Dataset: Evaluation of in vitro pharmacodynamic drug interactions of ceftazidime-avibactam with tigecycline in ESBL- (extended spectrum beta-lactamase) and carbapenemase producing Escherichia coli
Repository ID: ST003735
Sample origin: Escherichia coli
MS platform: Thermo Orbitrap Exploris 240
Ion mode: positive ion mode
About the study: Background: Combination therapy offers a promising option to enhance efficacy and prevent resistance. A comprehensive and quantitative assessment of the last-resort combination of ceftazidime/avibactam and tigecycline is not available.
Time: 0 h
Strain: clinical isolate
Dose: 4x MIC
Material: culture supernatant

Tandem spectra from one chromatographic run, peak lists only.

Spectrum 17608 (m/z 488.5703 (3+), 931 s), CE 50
213.3345 8
228.4176 100
242.1214 7
971.7805 8
987.4487 7

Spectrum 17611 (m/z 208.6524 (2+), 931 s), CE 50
51.9409 11
56.5660 10
70.0650 89
76.8973 11
77.5055 13
84.0449 15
84.0805 61
86.0966 24
132.0368 13
228.4020 100
228.4347 80

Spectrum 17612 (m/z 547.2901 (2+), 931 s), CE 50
127.0867 50
228.4070 100
609.3102 61

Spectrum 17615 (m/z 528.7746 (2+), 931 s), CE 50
157.9966 22
228.3727 24
228.4250 100
331.4201 26
884.1963 29

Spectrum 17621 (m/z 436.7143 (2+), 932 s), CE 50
92.5738 9
95.0241 10
127.1375 9
165.1002 9
228.4174 100
275.2029 9
376.4175 12
381.0029 9
385.1704 9
812.7821 11

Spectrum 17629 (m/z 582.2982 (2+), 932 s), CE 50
171.0764 21
180.5163 19
197.1037 40
228.4015 30
228.4307 47
582.2991 100
950.4749 42

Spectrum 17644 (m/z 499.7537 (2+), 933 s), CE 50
108.0523 21
133.2543 21
133.7501 20
186.9338 22
228.4082 100
228.4397 42
281.9446 25
347.6603 23
451.4459 23
569.8533 29
733.2102 23
896.9449 26

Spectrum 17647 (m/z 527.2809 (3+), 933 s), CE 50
160.1807 36
228.4283 100
390.5964 35
557.1022 30
654.8399 56
1467.3043 37

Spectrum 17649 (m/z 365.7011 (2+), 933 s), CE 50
81.8126 5
103.1425 6
133.8241 6
185.6220 6
187.5468 7
228.4178 100
391.8877 7
635.0987 6

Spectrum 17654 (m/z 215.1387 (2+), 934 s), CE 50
60.0556 4
70.0650 100
72.0808 4
84.7402 1
116.0704 1
153.7009 1
175.1189 1
187.1243 1
215.1401 5
228.4123 3
274.1879 1
374.4842 1

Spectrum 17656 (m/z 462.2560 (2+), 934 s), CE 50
104.2798 7
110.2457 8
112.0870 8
127.0870 17
129.1028 13
147.1129 14
155.0819 13
171.0757 8
197.1036 10
228.4176 100
301.1864 10
427.2393 15
455.2365 18
462.2583 14
499.6655 7
595.3313 12
652.3503 10
680.3506 17

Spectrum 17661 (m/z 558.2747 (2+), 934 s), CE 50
127.4564 8
129.0667 10
129.1025 18
228.4057 100
228.4378 39
429.1551 10
730.3857 14
867.9537 9

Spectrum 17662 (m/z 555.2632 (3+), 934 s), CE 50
163.8892 27
228.4150 100
231.1837 29
486.4566 29
797.2092 38

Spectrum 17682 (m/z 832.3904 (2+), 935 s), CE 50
225.2657 17
228.4070 100
832.3925 47

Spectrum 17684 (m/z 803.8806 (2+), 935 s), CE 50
177.2779 6
228.4173 100
803.8884 9

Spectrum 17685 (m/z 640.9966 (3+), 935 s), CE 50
203.7941 31
228.4014 100
228.4337 98
427.6089 30
498.6751 29

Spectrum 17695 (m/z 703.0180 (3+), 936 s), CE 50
173.6235 16
228.4271 100
242.3030 17
437.5360 17
703.0181 91
867.8688 17
882.9482 21

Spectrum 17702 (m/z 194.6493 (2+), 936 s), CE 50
55.0832 6
69.0698 8
69.3749 7
70.0647 9
84.0806 100
86.0965 14
102.7901 5
125.0710 6
228.4234 27
228.4681 6
230.5676 6

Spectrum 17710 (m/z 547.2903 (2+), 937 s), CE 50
115.0871 10
127.0867 11
129.1021 22
228.4171 100
238.1895 11
335.8301 11
466.6819 12
609.3162 21
866.2711 11

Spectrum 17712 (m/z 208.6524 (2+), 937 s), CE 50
52.0933 11
60.3600 10
61.1056 9
62.9579 11
70.0650 67
84.0808 43
118.1415 8
123.8001 10
168.8177 12
181.0982 13
183.5658 13
228.4009 94
228.4330 100

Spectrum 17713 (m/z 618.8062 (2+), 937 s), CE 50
197.1030 63
228.4270 100
282.7467 33
287.3389 33
453.0033 38
455.3148 36
618.8054 91
874.5751 41

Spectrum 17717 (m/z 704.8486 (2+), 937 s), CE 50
151.9448 20
175.6669 23
228.4206 74
263.5421 28
704.8486 100
731.8262 24

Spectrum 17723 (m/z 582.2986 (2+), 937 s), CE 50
127.0868 34
138.0672 13
143.0815 53
155.0818 21
158.0929 19
171.0757 49
175.1206 22
197.1034 51
206.5781 10
214.1287 19
228.4154 33
242.1140 12
268.1304 17
356.1928 9
390.7064 20
399.2050 10
531.2374 10
582.2997 100
651.3168 15
678.2274 11
683.3439 14
798.7781 12
950.4642 32
961.4753 13

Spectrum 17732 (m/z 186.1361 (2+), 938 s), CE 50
52.9721 1
55.0545 1
56.0494 4
66.7599 2
69.0698 6
84.0806 100
85.0842 2
86.0963 13
88.9147 1
92.6268 1
96.0804 2
129.1025 4
140.1432 2
147.1126 1
211.0945 1
228.4009 10
228.4333 12
240.8077 1
243.1705 2
348.9527 1

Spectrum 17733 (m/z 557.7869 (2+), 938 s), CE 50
129.1021 48
178.2981 26
228.4255 100
243.3238 30

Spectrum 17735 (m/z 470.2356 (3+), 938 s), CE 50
228.4041 100
228.4353 65
338.0130 29
393.5710 28
597.8058 48

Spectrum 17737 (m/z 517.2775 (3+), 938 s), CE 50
228.3672 30
228.4234 100
228.4865 26
396.0382 24
439.2325 25
984.6908 26
1436.8264 27

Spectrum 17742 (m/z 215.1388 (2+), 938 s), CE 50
70.0650 100
72.0807 2
84.0444 1
87.4916 1
116.0711 2
132.0652 2
135.6754 1
169.1348 1
187.1226 2
195.3401 1
215.1393 3
228.4254 4

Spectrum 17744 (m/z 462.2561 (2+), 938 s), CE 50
114.9173 25
228.4101 100
347.1633 30
540.4566 26

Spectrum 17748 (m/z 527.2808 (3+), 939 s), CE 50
220.1868 16
228.4169 100
240.2392 19
282.0705 17
417.6545 20
730.5223 18

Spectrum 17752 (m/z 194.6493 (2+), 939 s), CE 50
56.0494 7
60.0917 4
68.8533 4
69.0699 9
69.3121 4
70.0651 14
78.5220 5
84.0806 100
85.0840 9
86.0961 19
89.3264 3
90.6021 4
98.0601 10
126.2600 4
129.1019 7
168.7915 4
170.7113 4
174.7694 5
203.5453 4
228.4186 19
261.7191 4

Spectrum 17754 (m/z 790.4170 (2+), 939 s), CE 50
228.4059 100
228.4370 31
392.0967 16
395.8958 15
495.0423 17
790.4207 23

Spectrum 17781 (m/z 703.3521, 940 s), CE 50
112.0868 38
137.0563 31
204.6212 33
228.4145 100

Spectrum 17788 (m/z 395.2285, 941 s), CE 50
51.8865 17
69.6235 16
78.5177 16
84.0806 93
93.1635 17
96.7983 18
133.1287 15
155.3653 19
201.6978 16
215.2644 15
228.4176 100

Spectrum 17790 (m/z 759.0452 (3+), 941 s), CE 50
228.3767 29
228.4277 100
228.4966 19
359.3436 16
751.2925 18
847.4569 22
1514.6971 18

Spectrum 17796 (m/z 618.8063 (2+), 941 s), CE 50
130.8134 18
150.4386 17
164.3572 19
164.9793 18
186.3007 17
193.5829 18
197.1045 27
228.4023 100
228.4358 73
476.0960 21
618.8096 43

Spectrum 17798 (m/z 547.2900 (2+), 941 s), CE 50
210.3480 6
228.3956 24
228.4273 100
300.9160 5
373.7272 6
411.0905 6
997.8790 6
1062.3325 6

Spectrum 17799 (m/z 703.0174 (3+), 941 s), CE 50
228.3950 41
228.4272 100
261.3077 21
355.4218 20
703.0197 84
746.9606 23
1140.1746 22

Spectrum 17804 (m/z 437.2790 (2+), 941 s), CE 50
93.5798 10
94.8876 11
109.9656 10
173.3869 10
175.4819 11
228.4088 100
228.4395 17

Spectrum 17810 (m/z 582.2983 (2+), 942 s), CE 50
127.0866 36
138.0661 18
140.0826 14
143.0815 40
155.0809 13
166.1705 9
171.0764 66
175.1188 23
197.1034 62
211.1088 12
214.1298 13
228.4135 29
240.9408 9
268.1293 9
356.1951 10
390.7037 28
399.8055 10
496.2558 13
582.2993 100
623.3221 14
651.3195 18
683.3517 25
751.8110 9
763.3606 13
803.3274 10
837.4201 15
950.4606 29
961.4891 11

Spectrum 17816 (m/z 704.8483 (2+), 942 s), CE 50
187.1080 27
228.4061 34
228.4336 34
247.1423 19
404.3296 17
462.3536 20
518.2518 23
704.8544 100
1064.4138 23

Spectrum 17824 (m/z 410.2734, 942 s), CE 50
135.1532 43
151.0852 51
279.1789 44
297.1896 85
410.2758 100

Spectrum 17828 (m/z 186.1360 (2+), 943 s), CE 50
56.0493 3
67.0540 2
69.0697 7
84.0806 100
85.0840 2
86.0963 12
129.1019 4
147.1132 1
228.4174 3

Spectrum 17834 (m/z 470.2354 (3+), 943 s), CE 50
151.8349 8
156.0753 8
187.5830 8
228.4178 100
250.7638 9
290.1982 10
291.6906 8
316.2331 7
659.1676 8

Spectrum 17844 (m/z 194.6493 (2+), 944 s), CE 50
56.0495 3
67.0541 3
69.0698 6
70.0650 1
84.0806 100
85.0838 2
86.0963 19
101.1068 1
129.1020 7
147.1125 2
154.6206 1
186.1367 1
228.4167 2
240.1715 2
243.1712 1
260.1971 1

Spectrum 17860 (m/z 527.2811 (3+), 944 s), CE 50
228.4135 100
228.4720 21
408.6416 20
605.5111 20
1002.6934 23
1139.2891 20

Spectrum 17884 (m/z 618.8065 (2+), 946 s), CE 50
166.3263 14
185.4843 16
228.4092 100
241.8277 16
618.8104 46
927.2170 16

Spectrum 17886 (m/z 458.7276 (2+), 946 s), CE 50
102.0548 11
106.7246 10
129.1023 31
134.4621 9
159.0754 13
228.4014 97
228.4336 100
243.2051 9
306.2025 10
360.7539 9

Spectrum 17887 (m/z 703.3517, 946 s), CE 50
158.5934 7
228.4172 100
369.0182 6

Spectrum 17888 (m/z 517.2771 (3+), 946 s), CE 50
202.4839 34
209.4812 41
228.4043 100
228.4353 74
392.5144 33
790.0819 37
1280.8862 42

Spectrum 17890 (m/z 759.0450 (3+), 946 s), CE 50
228.4008 100
228.4336 100
296.7322 30
394.7476 34
911.9588 37
1039.0787 30
1221.0319 31
1280.6936 35
1636.8544 37
